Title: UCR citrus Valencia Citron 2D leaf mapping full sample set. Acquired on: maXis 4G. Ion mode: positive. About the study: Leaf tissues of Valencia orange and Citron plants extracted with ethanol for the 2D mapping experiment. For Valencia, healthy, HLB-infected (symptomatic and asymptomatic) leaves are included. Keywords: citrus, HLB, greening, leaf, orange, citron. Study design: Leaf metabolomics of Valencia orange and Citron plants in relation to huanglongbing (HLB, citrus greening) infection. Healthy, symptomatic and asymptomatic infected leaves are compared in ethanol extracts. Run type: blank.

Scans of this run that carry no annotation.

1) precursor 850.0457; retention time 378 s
Dominant:
808.0054 / 850.0422
Intermediate:
319.9336 / 675.9531 / 666.0045 / 428.8478 / 808.9952 / 245.9340 / 298.9651 / 790.9932 / 154.9967 / 173.9924 / 673.0254 / 227.9610 / 762.9769 / 544.8653 / 248.9232 / 625.7575 / 232.9272 / 406.1295 / 149.0590 / 168.0447 / 543.9609 / 811.0091 / 509.9437 / 266.9225 / 695.9664 / 207.9193

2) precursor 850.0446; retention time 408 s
Dominant:
808.0010
Intermediate:
543.9623 / 809.0031 / 182.9744 / 357.8829 / 474.0099 / 317.0005 / 471.9586 / 228.9080 / 391.9377 / 234.9633 / 736.3867 / 660.6129 / 740.8184 / 175.9823 / 237.9691 / 810.4725 / 635.9800 / 166.9570 / 411.8240 / 683.4803
Minor:
241.9840 / 411.1718 / 467.7399 / 688.7243 / 809.0627 / 248.9322 / 271.9171

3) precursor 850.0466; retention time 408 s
Dominant:
807.9957
Intermediate:
809.0106 / 245.9321 / 246.9232 / 125.0314 / 247.9872 / 699.9471 / 545.9838 / 551.8117 / 321.1035 / 431.7185 / 432.8920 / 537.9565 / 543.9666 / 245.8767 / 682.8348 / 244.9277 / 319.9252 / 850.0534 / 212.9140 / 542.6806 / 780.4247 / 398.8893 / 194.0195 / 210.9162 / 297.9301 / 429.9569 / 441.7969

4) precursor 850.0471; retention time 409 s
Dominant:
808.0065
Intermediate:
809.0052 / 245.9374 / 362.9475 / 681.0561 / 810.0231 / 391.9227 / 246.9236 / 472.9580 / 523.9653 / 627.8783 / 769.9089 / 257.9563 / 642.1721 / 794.1671 / 212.9127 / 356.9770 / 743.9576 / 809.0533 / 248.9209 / 319.8531 / 449.9552 / 211.9035 / 439.7918 / 756.0282 / 749.2065 / 319.0840 / 339.9425

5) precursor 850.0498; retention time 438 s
Dominant:
808.0039
Intermediate:
359.9478 / 808.9993 / 515.1112 / 563.9966 / 693.8484 / 228.9071 / 223.9360 / 823.0129 / 175.9910 / 740.9150 / 245.9169 / 585.2278 / 331.9711 / 575.0083 / 807.9392 / 809.9982 / 332.9536 / 449.9594 / 541.9459 / 565.7422 / 762.9614 / 340.9178
Minor:
611.8289 / 790.8108 / 802.8605 / 811.0128 / 480.7368

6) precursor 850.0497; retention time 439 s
Dominant:
807.9974
Intermediate:
808.9949 / 248.9173 / 850.0430 / 431.9457 / 254.9579 / 339.9536 / 288.0029 / 707.8313 / 216.9530 / 254.9783 / 300.8398 / 307.9685 / 373.2878 / 760.4912 / 336.2927 / 750.8094 / 688.6235 / 232.9255 / 237.9359 / 412.0126 / 451.9450 / 655.9785 / 804.9083 / 316.9422 / 449.9617 / 583.8695 / 672.7573

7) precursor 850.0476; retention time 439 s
Dominant:
807.9979
Intermediate:
675.9874 / 850.0589 / 808.9976 / 431.9604 / 243.9290 / 459.3487 / 245.9425 / 363.0504 / 807.8813 / 175.9920 / 812.9359 / 345.0888 / 347.0089 / 767.3686 / 409.9430 / 125.0264 / 456.9659 / 203.9595 / 254.9727 / 539.7931 / 299.9360 / 320.9147 / 403.9618 / 808.9461 / 229.9204 / 412.9248 / 227.9221

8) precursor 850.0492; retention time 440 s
Dominant:
807.9932
Intermediate:
808.9969 / 850.0465 / 675.9872 / 191.9644 / 136.9238 / 299.9297 / 181.0803 / 448.8616 / 317.9424 / 391.0948 / 553.0190 / 563.9639 / 726.0120 / 656.0526 / 244.9127 / 254.9614 / 582.5624 / 228.9127 / 245.9370 / 425.3436 / 524.2098 / 230.9155 / 337.9482 / 399.0424 / 669.0400 / 695.5688 / 764.9871

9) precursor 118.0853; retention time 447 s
Dominant:
118.0857
Intermediate:
97.0214

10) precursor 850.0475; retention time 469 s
Dominant:
807.9968
Intermediate:
850.0460 / 809.0068 / 359.9458 / 405.8330 / 675.9773 / 528.9700 / 156.9758 / 583.9663 / 518.9332 / 595.0084 / 291.9383 / 326.8065 / 496.9126 / 808.0650 / 221.9450 / 230.9236 / 256.9578 / 366.9879 / 422.8774 / 451.9460 / 452.9291 / 820.7974 / 246.9129 / 254.9728 / 257.9751 / 325.9054 / 561.9413

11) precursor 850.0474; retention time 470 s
Dominant:
807.9976
Intermediate:
248.9145 / 245.9287 / 809.0202 / 850.0384 / 429.4280 / 699.1747 / 546.4433 / 806.9841 / 448.1403 / 307.9747 / 523.9578 / 228.9018 / 686.9992 / 809.9784 / 411.9529 / 494.7243 / 515.9938 / 719.6633 / 747.9916 / 166.0239 / 151.9462 / 255.8878
Minor:
183.9510 / 299.9232 / 614.7953 / 793.8956 / 408.9883

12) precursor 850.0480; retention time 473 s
Dominant:
808.0115 / 809.0153
Intermediate:
181.0513 / 807.9435 / 563.1203 / 247.9181 / 564.9769 / 339.9427 / 248.9180 / 725.9774 / 432.8981 / 586.6980 / 225.9298 / 346.8480 / 561.9661 / 677.9963 / 164.9173 / 391.0911 / 471.9485 / 544.9697 / 583.9352 / 319.9224 / 695.9796
Minor:
690.9332 / 229.9135 / 328.1263 / 750.8557

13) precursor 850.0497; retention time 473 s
Dominant:
807.9980
Intermediate:
808.9868 / 850.0443 / 809.0199 / 248.9160 / 578.7945 / 173.9930 / 241.0714 / 731.0016 / 319.9378 / 523.9406 / 809.0892 / 235.9793 / 250.9116 / 116.9173 / 693.9570 / 518.0582 / 751.6237 / 205.0060 / 291.9337 / 476.9514 / 668.9471 / 245.9337 / 254.9769 / 357.9305 / 451.9696 / 490.7867 / 675.9761

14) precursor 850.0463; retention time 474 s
Dominant:
807.9983
Intermediate:
850.0518 / 460.9972 / 151.0015 / 245.9376 / 272.9436 / 277.0474 / 809.0425 / 770.7672 / 280.8530 / 327.2240 / 437.3014 / 658.5787 / 801.8526 / 809.9811 / 234.9703 / 240.8995 / 82.9246 / 210.9060 / 228.9073 / 289.0386 / 629.9255 / 809.0071 / 319.9365 / 450.9763 / 472.9335 / 657.9589 / 363.9244

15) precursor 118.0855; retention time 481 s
Dominant:
118.0844
Intermediate:
96.5053 / 109.0281 / 105.5361

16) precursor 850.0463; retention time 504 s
Dominant:
807.9973
Intermediate:
850.0534 / 636.9614 / 245.9334 / 299.9159 / 412.9897 / 643.7272 / 246.9222 / 319.9577 / 728.1381 / 675.9565 / 250.9113 / 746.7328 / 543.7271 / 319.9130 / 582.7767 / 241.9340 / 626.5611 / 727.6170 / 810.5052 / 479.9298 / 506.9897 / 451.9488 / 606.9887 / 638.0497 / 243.9366 / 302.9544 / 317.9448

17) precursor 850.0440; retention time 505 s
Dominant:
808.0031
Intermediate:
850.0450 / 583.9666 / 277.9572 / 809.0090 / 357.9601 / 241.1891 / 580.9478 / 675.9717 / 231.8613 / 247.8497 / 273.9262 / 319.9307 / 789.0125 / 807.8538 / 486.8749 / 328.9707 / 408.9290 / 673.4798 / 165.9441 / 245.9409 / 299.9247 / 591.7344 / 185.9512 / 258.9608 / 686.0071 / 760.9623 / 269.1377

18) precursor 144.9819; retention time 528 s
Dominant:
121.9655 / 144.9839
Intermediate:
123.9638 / 131.9523 / 84.9593
Minor:
105.9653 / 125.9967 / 132.9688 / 102.0665 / 84.0893 / 132.0145

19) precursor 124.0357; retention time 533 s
Dominant:
124.0377 / 100.9361

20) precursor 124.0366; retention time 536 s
Dominant:
124.0335
Intermediate:
118.9606 / 100.9407

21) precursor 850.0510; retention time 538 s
Dominant:
807.9971
Intermediate:
808.0660 / 808.9719 / 159.0006 / 493.9165 / 245.9397 / 200.9184 / 505.1388 / 246.9206 / 250.9002 / 217.0515 / 299.9326 / 655.9472 / 695.7373 / 810.1054 / 333.9597 / 523.9625 / 739.0043 / 501.0031 / 810.0127 / 237.9379 / 437.8656 / 454.7939 / 744.9252 / 805.8126 / 288.8429 / 328.9597 / 675.9927

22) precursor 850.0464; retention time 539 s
Dominant:
807.9923 / 809.0022
Intermediate:
245.9359 / 266.9541 / 236.9702 / 382.8926 / 437.4226 / 662.7620 / 132.9874 / 212.9132 / 214.9556 / 394.9338 / 543.9562 / 183.9515 / 167.9585 / 307.8333 / 676.9434 / 825.8304 / 364.9086 / 601.5093 / 627.8079 / 165.9679 / 287.9513 / 303.9633 / 809.9951 / 295.9239 / 369.9997 / 366.9693

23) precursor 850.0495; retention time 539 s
Dominant:
808.0031
Intermediate:
850.0516 / 213.0749 / 535.8937 / 779.6461 / 321.8574 / 442.0089 / 809.0179 / 101.0576 / 438.9122 / 650.6120 / 780.8868 / 256.9641 / 263.9062 / 787.4412 / 129.0673 / 318.9230 / 430.9341 / 208.9239 / 245.9407 / 359.9544 / 368.9739 / 523.9615 / 685.6646 / 525.9751 / 681.0413 / 762.1256
Minor:
431.9434

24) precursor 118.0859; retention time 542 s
Dominant:
118.0869
Intermediate:
118.0679 / 117.9573

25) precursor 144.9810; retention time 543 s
Dominant:
121.9647 / 144.9827
Intermediate:
123.9630 / 84.9597 / 133.9582 / 131.9633

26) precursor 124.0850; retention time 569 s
Dominant:
124.0868
Intermediate:
84.9587 / 102.9352

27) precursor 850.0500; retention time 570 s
Dominant:
808.0006 / 809.0015
Intermediate:
850.0518 / 284.1602 / 600.2960 / 212.9156 / 168.8624 / 327.9655 / 342.8394 / 369.0078 / 563.9734 / 243.9626 / 337.9467 / 588.9673 / 303.9535 / 337.1804 / 431.9494 / 652.7036 / 728.8753 / 238.0062 / 676.8853 / 693.9888 / 175.9856 / 339.9444 / 449.9321 / 471.9618 / 675.9716 / 267.9323

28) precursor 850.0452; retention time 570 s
Dominant:
808.0019
Intermediate:
809.0137 / 850.0446 / 615.0036 / 808.0955 / 563.9638 / 211.0952 / 224.9951 / 543.9642 / 368.9776 / 676.0083 / 452.9273 / 590.7022 / 226.9041 / 607.2333 / 657.9731 / 289.9745 / 319.9309 / 422.8818 / 792.5842 / 175.9842 / 246.9245 / 284.9724 / 370.9460 / 451.9487
Minor:
344.9526 / 392.2099 / 664.6380

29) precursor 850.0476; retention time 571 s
Dominant:
808.0024 / 850.0408
Intermediate:
808.9893 / 675.9753 / 258.9657 / 433.1398 / 228.9022 / 244.9303 / 245.9360 / 289.9464 / 299.8853 / 789.9957 / 304.9070 / 737.6248 / 810.9526 / 80.9510 / 419.0085 / 451.9502 / 594.8976 / 199.9897 / 227.9170 / 185.9456 / 259.9655 / 297.9745 / 561.9759 / 339.9336 / 465.9529 / 543.9594

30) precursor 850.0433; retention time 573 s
Dominant:
807.9977
Intermediate:
808.9924 / 850.0516 / 675.9760 / 809.1311 / 244.9242 / 846.4452 / 243.9351 / 341.2827 / 171.9990 / 451.9550 / 563.9832 / 248.9265 / 789.5523 / 228.9000 / 227.9307 / 677.9622 / 492.8728 / 149.9503 / 232.9209 / 543.9703 / 245.9306 / 807.9314
Minor:
319.9306 / 381.7873 / 808.2494 / 299.9543 / 432.9294
